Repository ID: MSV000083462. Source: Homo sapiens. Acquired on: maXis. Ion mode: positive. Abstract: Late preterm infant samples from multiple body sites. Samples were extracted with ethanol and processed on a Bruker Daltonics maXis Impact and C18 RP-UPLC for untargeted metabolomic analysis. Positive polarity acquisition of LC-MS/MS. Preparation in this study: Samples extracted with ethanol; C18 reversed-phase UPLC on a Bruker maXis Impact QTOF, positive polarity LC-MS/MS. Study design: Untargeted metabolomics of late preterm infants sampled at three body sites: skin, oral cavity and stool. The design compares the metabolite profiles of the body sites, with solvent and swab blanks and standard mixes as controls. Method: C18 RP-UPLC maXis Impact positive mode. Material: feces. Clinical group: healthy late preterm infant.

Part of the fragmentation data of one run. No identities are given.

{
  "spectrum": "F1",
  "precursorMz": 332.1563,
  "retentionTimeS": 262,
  "ms2": [[105.0361, 238], [125.0622, 32], [149.0628, 999], [150.0666, 91], [209.1222, 64]]
}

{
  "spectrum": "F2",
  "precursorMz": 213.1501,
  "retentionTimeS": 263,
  "ms2": [[77.0413, 83], [95.0509, 120], [105.0364, 999], [106.0402, 92], [135.1197, 34], [149.0627, 395], [150.0656, 61]]
}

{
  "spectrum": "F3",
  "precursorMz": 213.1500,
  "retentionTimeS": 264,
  "ms2": [[77.0417, 80], [93.0727, 38], [95.0512, 113], [105.0361, 999], [106.0401, 74], [135.1202, 55], [149.0628, 398], [150.0666, 54]]
}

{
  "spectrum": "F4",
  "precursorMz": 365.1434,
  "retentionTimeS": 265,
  "ms2": [[91.0577, 41], [105.0355, 125], [135.0485, 51], [149.0638, 55], [149.0960, 44], [163.0764, 47], [197.0169, 59], [209.1209, 47], [215.0295, 128], [243.1043, 82], [259.1370, 236], [260.1403, 58], [267.0593, 51], [277.1475, 42], [285.0711, 75], [363.1895, 84], [363.2193, 196], [365.1446, 999]]
}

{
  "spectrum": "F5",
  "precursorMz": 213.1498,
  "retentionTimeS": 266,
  "ms2": [[77.0416, 62], [95.0517, 108], [105.0362, 999], [106.0391, 102], [107.0876, 32], [135.1202, 33], [149.0622, 438], [150.0674, 60]]
}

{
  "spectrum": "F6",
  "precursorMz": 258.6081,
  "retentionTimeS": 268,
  "ms2": [[95.0508, 48], [105.0360, 999], [106.0381, 104], [133.0199, 50], [160.9935, 82], [163.0781, 367], [164.0840, 44], [179.0044, 173], [197.0157, 327], [198.0192, 35], [215.0269, 509], [216.0303, 46]]
}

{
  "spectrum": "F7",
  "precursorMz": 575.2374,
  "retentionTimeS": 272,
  "ms2": [[261.1147, 429], [262.1177, 62], [337.1114, 999], [338.1150, 210], [339.1178, 34]]
}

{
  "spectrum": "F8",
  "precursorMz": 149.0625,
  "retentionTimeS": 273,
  "ms2": [[77.0410, 232], [95.0513, 284], [105.0367, 999], [106.0400, 69], [149.0627, 94]]
}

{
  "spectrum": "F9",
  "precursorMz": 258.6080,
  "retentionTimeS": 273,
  "ms2": [[77.0418, 31], [95.0517, 58], [105.0360, 999], [106.0393, 90], [160.9947, 110], [163.0784, 336], [164.0827, 46], [179.0046, 277], [197.0159, 482], [198.0196, 37], [211.0329, 46], [215.0264, 700], [216.0309, 49], [229.0426, 42], [233.0371, 44]]
}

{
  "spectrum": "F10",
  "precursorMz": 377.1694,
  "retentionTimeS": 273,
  "ms2": [[105.0359, 288], [160.9943, 45], [163.0786, 38], [179.0048, 109], [191.0625, 58], [197.0155, 206], [209.0727, 68], [215.0268, 327], [258.1067, 999], [259.1090, 51], [295.0913, 145], [313.1020, 235], [314.1053, 32]]
}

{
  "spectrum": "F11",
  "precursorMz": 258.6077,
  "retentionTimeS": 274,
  "ms2": [[77.0413, 32], [95.0519, 39], [105.0361, 999], [106.0396, 79], [160.9940, 126], [163.0784, 352], [164.0809, 39], [179.0042, 243], [191.0620, 35], [197.0154, 458], [198.0183, 41], [211.0320, 35], [215.0263, 722], [216.0296, 66], [233.0375, 39]]
}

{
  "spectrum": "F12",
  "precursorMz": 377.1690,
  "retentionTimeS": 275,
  "ms2": [[105.0358, 307], [160.9937, 64], [163.0781, 34], [179.0047, 144], [191.0624, 77], [197.0157, 231], [197.0874, 46], [209.0725, 90], [215.0262, 408], [216.0292, 34], [255.0585, 33], [258.1063, 999], [259.1088, 40], [295.0909, 175], [313.1013, 262], [314.1038, 40]]
}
